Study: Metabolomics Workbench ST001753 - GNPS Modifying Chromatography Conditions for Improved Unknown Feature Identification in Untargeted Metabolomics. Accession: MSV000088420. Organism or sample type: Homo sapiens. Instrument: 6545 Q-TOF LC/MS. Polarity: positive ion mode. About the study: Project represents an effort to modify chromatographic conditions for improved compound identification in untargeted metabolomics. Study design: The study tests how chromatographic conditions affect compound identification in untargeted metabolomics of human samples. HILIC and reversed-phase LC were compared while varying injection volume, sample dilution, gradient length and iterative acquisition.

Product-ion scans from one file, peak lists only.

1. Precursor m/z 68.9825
Product m/z = 40.495, 41.040, 51.987, 55.935, 65.963
I(rel) = 0.908, 0.273, 0.795, 1.000, 0.117

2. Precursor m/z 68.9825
Product m/z = 40.494, 54.948, 62.484, 65.963
I(rel) = 1.000, 0.951, 0.615, 0.265

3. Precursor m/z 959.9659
Product m/z = 895.478, 895.653, 895.696, 959.969
I(rel) = 0.226, 0.147, 0.040, 1.000

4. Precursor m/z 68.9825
Product m/z = 40.494, 42.033, 52.016
I(rel) = 0.230, 1.000, 0.170

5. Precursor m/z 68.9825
Product m/z = 41.038, 55.933, 65.964
I(rel) = 0.141, 0.627, 1.000

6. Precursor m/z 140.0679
Product m/z = 54.948, 55.018, 65.941, 67.936, 72.939, 81.054, 83.931, 91.949, 95.973, 96.080, 98.894, 121.953, 122.072, 140.070
I(rel) = 0.765, 0.375, 0.355, 0.379, 0.131, 0.221, 1.000, 0.188, 0.251, 0.940, 0.129, 0.512, 0.143, 0.340

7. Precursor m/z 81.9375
Product m/z = 40.987, 41.038, 53.001
I(rel) = 1.000, 0.793, 0.494

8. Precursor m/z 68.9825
Product m/z = 40.494, 41.039, 42.034, 55.934
I(rel) = 0.705, 1.000, 0.607, 0.806

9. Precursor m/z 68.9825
Product m/z = 41.020, 41.037, 41.169, 41.987, 53.939
I(rel) = 0.780, 0.644, 0.758, 0.692, 1.000

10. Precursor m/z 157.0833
Product m/z = 51.941, 52.948, 67.934, 68.941, 72.987, 88.980, 92.967, 96.936, 99.003, 100.932, 112.947, 120.954, 129.011, 138.951
I(rel) = 0.524, 1.000, 0.354, 0.392, 0.080, 0.512, 0.521, 0.679, 0.243, 0.252, 0.184, 0.160, 0.031, 0.924

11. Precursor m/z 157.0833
Product m/z = 51.940, 52.946, 52.969, 56.965, 68.975, 75.104, 83.939, 96.937, 98.093, 120.942, 138.964
I(rel) = 0.606, 0.576, 0.034, 0.298, 0.239, 0.026, 0.224, 1.000, 0.266, 0.117, 0.368

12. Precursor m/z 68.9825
Product m/z = 40.986, 42.033, 52.942, 68.985
I(rel) = 0.640, 0.469, 1.000, 0.118

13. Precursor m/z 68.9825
Product m/z = 41.039, 41.067, 42.034, 42.060, 55.934, 68.982
I(rel) = 1.000, 0.034, 0.592, 0.025, 0.415, 0.053

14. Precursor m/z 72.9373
Product m/z = 44.993, 45.053, 55.935, 72.937
I(rel) = 0.169, 0.045, 0.791, 1.000

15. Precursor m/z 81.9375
Product m/z = 54.946, 67.041
I(rel) = 0.711, 1.000

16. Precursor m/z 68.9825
Product m/z = 41.038, 42.035, 55.934, 55.957
I(rel) = 0.983, 0.526, 1.000, 0.063

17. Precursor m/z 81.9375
Product m/z = 40.495, 40.520, 42.034, 54.313, 67.040
I(rel) = 0.806, 0.029, 1.000, 0.128, 0.119

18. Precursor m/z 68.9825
Product m/z = 42.033, 49.988, 50.009, 55.935
I(rel) = 1.000, 0.594, 0.029, 0.182

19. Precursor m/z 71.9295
Product m/z = 42.034, 44.050, 55.054, 55.935, 56.050, 57.058, 57.260, 71.929
I(rel) = 0.273, 1.000, 0.405, 0.993, 0.409, 0.709, 0.024, 0.597

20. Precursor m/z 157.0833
Product m/z = 42.035, 52.948, 56.943, 72.987, 78.997, 83.928, 84.064, 85.073, 92.965, 96.937, 97.064, 97.953, 138.951, 157.085
I(rel) = 0.083, 0.786, 0.083, 1.000, 0.165, 0.129, 0.046, 0.148, 0.308, 0.827, 0.173, 0.168, 0.173, 0.055

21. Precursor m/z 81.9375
Product m/z = 40.988, 54.042, 55.935, 55.970, 62.981, 67.043, 67.060
I(rel) = 0.370, 0.385, 1.000, 0.034, 0.437, 0.403, 0.062

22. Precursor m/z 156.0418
Product m/z = 52.947, 56.942, 67.934, 70.959, 96.937, 100.931, 112.050
I(rel) = 1.000, 0.166, 0.924, 0.363, 0.536, 0.175, 0.193

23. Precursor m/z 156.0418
Product m/z = 42.034, 42.058, 56.941, 56.974, 82.063, 93.974, 94.009
I(rel) = 1.000, 0.043, 0.970, 0.048, 0.340, 0.983, 0.044

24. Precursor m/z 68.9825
Product m/z = 40.987, 41.038, 42.035
I(rel) = 0.510, 0.169, 1.000

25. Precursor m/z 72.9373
Product m/z = 43.018, 44.049, 44.991, 44.997, 45.052, 55.935, 56.050, 57.033, 72.937
I(rel) = 0.021, 0.023, 0.102, 0.100, 0.061, 0.850, 0.053, 0.037, 1.000

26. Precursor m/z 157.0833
Product m/z = 51.943, 53.939, 53.954, 57.083, 72.987, 83.929, 83.954, 87.942, 96.938, 100.934, 120.949, 138.949
I(rel) = 0.039, 0.155, 0.025, 0.098, 0.565, 0.449, 0.133, 0.386, 0.400, 0.332, 0.294, 1.000

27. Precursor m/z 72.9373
Product m/z = 42.035, 43.984, 44.049, 44.992, 45.033, 55.054, 55.935, 57.056, 72.937
I(rel) = 0.085, 0.033, 0.067, 0.105, 0.027, 0.013, 0.636, 0.048, 1.000

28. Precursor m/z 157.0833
Product m/z = 44.050, 44.992, 52.948, 65.943, 78.986, 79.012, 80.944, 83.930, 83.955, 92.965, 96.938, 113.069, 139.133
I(rel) = 0.314, 0.211, 0.294, 0.140, 0.915, 0.084, 0.832, 1.000, 0.034, 0.348, 0.749, 0.580, 0.115

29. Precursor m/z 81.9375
Product m/z = 42.041, 42.065, 53.039, 54.035, 55.934, 61.996, 67.041, 79.939, 81.936
I(rel) = 1.000, 0.047, 0.499, 0.779, 0.751, 0.137, 0.814, 0.101, 0.171

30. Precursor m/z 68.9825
Product m/z = 40.018, 41.039, 42.033, 42.094
I(rel) = 0.273, 0.578, 1.000, 0.093

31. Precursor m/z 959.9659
Product m/z = 671.171, 816.621, 886.455, 923.576, 923.690, 959.967
I(rel) = 0.019, 0.095, 0.117, 0.540, 0.022, 1.000

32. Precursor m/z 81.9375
Product m/z = 53.937
I(rel) = 1.000

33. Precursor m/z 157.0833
Product m/z = 52.948, 56.942, 72.985, 83.930, 84.960, 93.967, 96.936, 111.099, 112.899, 114.947, 116.976, 129.068, 138.949, 157.080
I(rel) = 1.000, 0.217, 0.332, 0.807, 0.233, 0.183, 0.323, 0.333, 0.211, 0.202, 0.318, 0.178, 0.463, 0.263

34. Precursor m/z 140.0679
Product m/z = 40.998, 51.939, 53.939, 54.947, 67.934, 82.933, 83.929, 95.974, 96.078, 98.960, 120.951, 121.952, 121.988, 122.949
I(rel) = 0.065, 0.137, 0.139, 1.000, 0.253, 0.077, 0.747, 0.263, 0.774, 0.106, 0.224, 0.245, 0.177, 0.097

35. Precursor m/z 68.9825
Product m/z = 41.039, 42.033, 55.935, 68.985
I(rel) = 1.000, 0.397, 0.439, 0.023

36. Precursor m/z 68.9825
Product m/z = 41.038, 42.035, 50.990
I(rel) = 0.769, 0.457, 1.000

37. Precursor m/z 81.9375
Product m/z = 40.988, 41.039, 67.951
I(rel) = 1.000, 0.632, 0.649

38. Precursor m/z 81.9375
Product m/z = 49.988
I(rel) = 1.000

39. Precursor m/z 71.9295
Product m/z = 42.033, 44.051, 44.283, 54.528, 55.935, 55.957, 56.049, 57.059, 71.930
I(rel) = 0.195, 0.582, 0.042, 0.063, 0.773, 0.268, 0.501, 1.000, 0.561

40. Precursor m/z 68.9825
Product m/z = 40.494, 42.034, 49.988
I(rel) = 0.371, 1.000, 0.197

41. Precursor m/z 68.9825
Product m/z = 41.038, 41.044, 42.033, 52.940
I(rel) = 1.000, 0.200, 0.470, 0.488

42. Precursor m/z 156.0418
Product m/z = 52.939, 52.970, 57.936, 67.935, 67.971, 68.933, 85.937, 96.969, 112.049, 138.949, 138.965, 153.995, 154.062
I(rel) = 0.567, 0.027, 0.264, 0.902, 0.043, 0.295, 0.321, 0.155, 0.307, 0.667, 0.739, 1.000, 0.039

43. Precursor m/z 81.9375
Product m/z = 67.953, 80.050, 80.076
I(rel) = 0.424, 1.000, 0.051

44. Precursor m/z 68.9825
Product m/z = 40.494, 40.988, 45.044, 56.968
I(rel) = 1.000, 0.313, 0.033, 0.037

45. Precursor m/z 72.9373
Product m/z = 44.050, 44.992, 45.034, 55.935, 72.937
I(rel) = 0.078, 0.127, 0.049, 0.797, 1.000

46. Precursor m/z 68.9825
Product m/z = 40.495, 53.939, 65.962
I(rel) = 1.000, 0.420, 0.222

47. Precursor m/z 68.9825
Product m/z = 40.494, 40.518, 40.989, 42.033, 55.935, 65.966
I(rel) = 1.000, 0.032, 0.103, 0.328, 0.192, 0.615

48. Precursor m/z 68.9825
Product m/z = 41.038, 46.508, 49.989, 55.935
I(rel) = 0.346, 1.000, 0.618, 0.128

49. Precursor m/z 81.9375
Product m/z = 40.988, 53.939, 80.051
I(rel) = 0.270, 0.228, 1.000

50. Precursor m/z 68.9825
Product m/z = 41.039, 41.061, 42.033, 43.041, 65.965
I(rel) = 0.900, 0.050, 0.595, 0.670, 1.000

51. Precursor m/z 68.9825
Product m/z = 40.495, 41.038, 42.034, 65.966
I(rel) = 0.173, 0.093, 1.000, 0.355

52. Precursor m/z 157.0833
Product m/z = 51.940, 52.948, 56.967, 56.990, 65.943, 67.936, 83.930, 98.014, 112.955, 113.055, 116.975, 120.949, 138.951
I(rel) = 0.147, 0.313, 0.285, 0.024, 0.097, 0.633, 1.000, 0.277, 0.301, 0.198, 0.259, 0.025, 0.354

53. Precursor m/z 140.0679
Product m/z = 49.946, 51.940, 53.001, 54.947, 55.056, 57.935, 81.936, 83.931, 95.975, 96.079, 98.936, 108.965, 121.952, 140.068
I(rel) = 0.119, 0.163, 0.186, 1.000, 0.117, 0.255, 0.163, 0.371, 0.342, 0.631, 0.269, 0.093, 0.182, 0.466

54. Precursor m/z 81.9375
Product m/z = 53.039, 53.937, 55.934
I(rel) = 0.135, 0.101, 1.000

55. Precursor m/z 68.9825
Product m/z = 41.038, 42.034, 42.161, 52.940, 65.966
I(rel) = 1.000, 0.867, 0.154, 0.357, 0.756

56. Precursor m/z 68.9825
Product m/z = 40.020, 41.038, 42.186, 42.214, 49.988, 51.984, 55.935
I(rel) = 0.299, 0.290, 0.260, 0.064, 0.383, 0.760, 1.000

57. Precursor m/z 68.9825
Product m/z = 56.965, 56.993, 57.005
I(rel) = 1.000, 0.041, 0.028

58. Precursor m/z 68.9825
Product m/z = 40.494, 41.021, 42.033, 42.055, 42.199, 52.940, 52.963, 65.963
I(rel) = 0.520, 0.089, 1.000, 0.035, 0.114, 0.604, 0.044, 0.379

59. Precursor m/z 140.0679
Product m/z = 54.947, 56.942, 57.934, 65.938, 67.935, 81.053, 81.938, 83.936, 96.077, 98.938, 98.963, 99.969, 121.955, 140.066
I(rel) = 1.000, 0.104, 0.103, 0.040, 0.101, 0.088, 0.080, 0.168, 0.695, 0.379, 0.293, 0.248, 0.721, 0.265

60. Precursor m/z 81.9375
Product m/z = 40.987, 53.037, 53.057, 55.936, 79.054
I(rel) = 0.306, 0.584, 0.055, 0.259, 1.000

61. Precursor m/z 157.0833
Product m/z = 51.940, 52.948, 55.935, 78.982, 83.929, 84.960, 85.105, 92.966, 96.939, 115.027, 138.950
I(rel) = 1.000, 0.259, 0.323, 0.046, 0.144, 0.307, 0.033, 0.305, 0.531, 0.033, 0.625

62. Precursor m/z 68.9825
Product m/z = 42.034, 49.987, 52.940, 66.966
I(rel) = 1.000, 0.206, 0.483, 0.411

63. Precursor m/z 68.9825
Product m/z = 41.039, 42.034, 65.966, 66.001
I(rel) = 0.494, 0.637, 1.000, 0.021

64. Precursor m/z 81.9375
Product m/z = 42.186, 81.937
I(rel) = 0.047, 1.000

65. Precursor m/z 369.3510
Product m/z = 43.055, 57.070, 71.086, 95.085, 121.101, 135.115, 147.117, 151.147, 161.133, 175.148, 245.226, 304.732, 307.298, 369.348
I(rel) = 0.245, 0.979, 0.425, 0.464, 0.558, 0.807, 1.000, 0.242, 0.910, 0.629, 0.276, 0.264, 0.242, 0.987

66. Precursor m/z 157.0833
Product m/z = 43.018, 51.939, 52.948, 53.939, 56.965, 67.936, 83.931, 83.953, 86.061, 94.945, 96.938, 116.975, 123.920, 138.952
I(rel) = 0.183, 0.360, 0.181, 0.070, 0.163, 0.243, 0.285, 0.123, 0.268, 0.291, 1.000, 0.415, 0.091, 0.122

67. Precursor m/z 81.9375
Product m/z = 40.988, 41.039, 41.062, 49.988, 55.936
I(rel) = 0.368, 1.000, 0.055, 0.118, 0.280

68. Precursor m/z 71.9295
Product m/z = 40.210, 42.034, 43.953, 44.050, 44.227, 53.939, 55.055, 55.957, 56.048, 56.967, 57.057, 70.064, 71.928
I(rel) = 0.023, 0.149, 0.043, 1.000, 0.025, 0.025, 0.089, 0.086, 0.036, 0.108, 0.379, 0.088, 0.212

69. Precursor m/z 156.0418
Product m/z = 44.058, 51.939, 68.935, 69.031, 70.958, 78.985, 128.105, 138.056, 138.107, 141.075
I(rel) = 0.998, 0.816, 0.116, 0.236, 0.611, 0.755, 0.060, 1.000, 0.038, 0.616

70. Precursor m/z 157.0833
Product m/z = 52.948, 56.943, 68.934, 83.928, 83.939, 84.048, 96.936, 97.937, 112.038, 127.013, 138.948, 140.142, 157.082
I(rel) = 1.000, 0.202, 0.233, 0.087, 0.234, 0.105, 0.451, 0.174, 0.132, 0.114, 0.167, 0.200, 0.510

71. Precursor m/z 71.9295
Product m/z = 42.034, 42.188, 44.050, 53.039, 55.054, 55.934, 55.956, 56.049, 57.058, 71.930
I(rel) = 0.042, 0.040, 1.000, 0.159, 0.216, 0.165, 0.130, 0.076, 0.257, 0.294

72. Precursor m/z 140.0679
Product m/z = 51.941, 53.939, 54.947, 60.986, 66.963, 83.930, 94.059, 94.977, 96.077, 96.926, 98.961, 112.093, 121.952, 122.945
I(rel) = 0.199, 0.090, 0.926, 0.067, 0.101, 1.000, 0.119, 0.086, 0.366, 0.202, 0.089, 0.104, 0.376, 0.178

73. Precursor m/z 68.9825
Product m/z = 40.110, 40.987, 41.038, 42.033, 42.040
I(rel) = 0.340, 0.481, 1.000, 0.121, 0.226

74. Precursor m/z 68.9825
Product m/z = 65.964
I(rel) = 1.000

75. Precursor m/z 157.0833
Product m/z = 52.949, 52.976, 56.965, 56.996, 57.936, 66.985, 70.957, 70.983, 72.936, 83.930, 84.938, 96.937
I(rel) = 1.000, 0.035, 0.708, 0.030, 0.054, 0.217, 0.468, 0.038, 0.324, 0.525, 0.504, 0.349

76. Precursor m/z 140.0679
Product m/z = 44.013, 51.940, 54.947, 56.940, 68.942, 81.056, 83.929, 94.943, 95.974, 96.078, 96.122, 98.935, 121.952, 140.067
I(rel) = 0.080, 0.188, 0.661, 0.061, 0.065, 0.078, 1.000, 0.139, 0.141, 0.982, 0.020, 0.198, 0.266, 0.195

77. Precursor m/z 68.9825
Product m/z = 40.987, 41.038, 42.034, 42.150, 42.958, 43.041, 49.987
I(rel) = 1.000, 0.114, 0.369, 0.114, 0.135, 0.674, 0.046

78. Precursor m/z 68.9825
Product m/z = 40.019, 41.038, 42.033, 42.111, 55.935, 68.985
I(rel) = 0.072, 0.694, 1.000, 0.041, 0.248, 0.061

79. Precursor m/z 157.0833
Product m/z = 51.941, 52.948, 53.938, 67.935, 74.931, 79.945, 83.930, 84.052, 91.054, 91.089, 96.939, 96.969, 100.931, 138.950
I(rel) = 0.261, 1.000, 0.315, 0.133, 0.201, 0.125, 0.287, 0.350, 0.455, 0.030, 0.866, 0.044, 0.213, 0.466

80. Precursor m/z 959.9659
Product m/z = 858.528, 879.983, 959.956
I(rel) = 0.310, 0.156, 1.000

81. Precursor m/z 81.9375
Product m/z = 40.987, 54.031, 54.945, 80.055, 80.091
I(rel) = 0.344, 0.373, 0.280, 1.000, 0.037

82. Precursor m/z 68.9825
Product m/z = 40.495, 41.039, 42.034, 55.933, 56.048, 68.979
I(rel) = 1.000, 0.594, 0.746, 0.683, 0.141, 0.386

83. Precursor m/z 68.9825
Product m/z = 41.039, 46.507, 55.934
I(rel) = 1.000, 0.710, 0.325

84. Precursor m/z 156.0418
Product m/z = 44.013, 56.966, 70.959, 72.935, 77.039, 82.944, 85.066, 85.947, 86.945, 91.053, 92.965, 96.933, 99.924, 112.053
I(rel) = 0.489, 0.360, 1.000, 0.787, 0.584, 0.368, 0.246, 0.492, 0.402, 0.390, 0.313, 0.128, 0.465, 0.949

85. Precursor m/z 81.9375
Product m/z = 41.026, 41.038, 41.062, 81.941
I(rel) = 0.329, 1.000, 0.025, 0.180

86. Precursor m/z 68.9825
Product m/z = 40.495
I(rel) = 1.000

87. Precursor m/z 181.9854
Product m/z = 60.986, 120.951, 122.949, 122.989, 138.965, 140.958, 149.953, 164.106
I(rel) = 0.046, 0.139, 1.000, 0.021, 0.055, 0.461, 0.077, 0.043

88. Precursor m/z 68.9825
Product m/z = 40.987, 65.965
I(rel) = 1.000, 0.618

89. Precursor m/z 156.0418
Product m/z = 41.039, 51.940, 67.933, 67.971, 68.936, 82.940, 83.931, 93.971, 96.936, 112.048
I(rel) = 0.579, 0.391, 1.000, 0.030, 0.065, 0.112, 0.101, 0.189, 0.125, 0.334

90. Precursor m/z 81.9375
Product m/z = 67.039, 79.943, 81.938
I(rel) = 0.128, 1.000, 0.890

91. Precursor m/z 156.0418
Product m/z = 51.938, 55.934, 83.010, 83.928, 85.942, 96.938, 98.959, 123.985, 136.877, 154.072, 156.042
I(rel) = 0.344, 0.530, 0.091, 0.650, 0.080, 0.326, 0.233, 1.000, 0.110, 0.263, 0.869
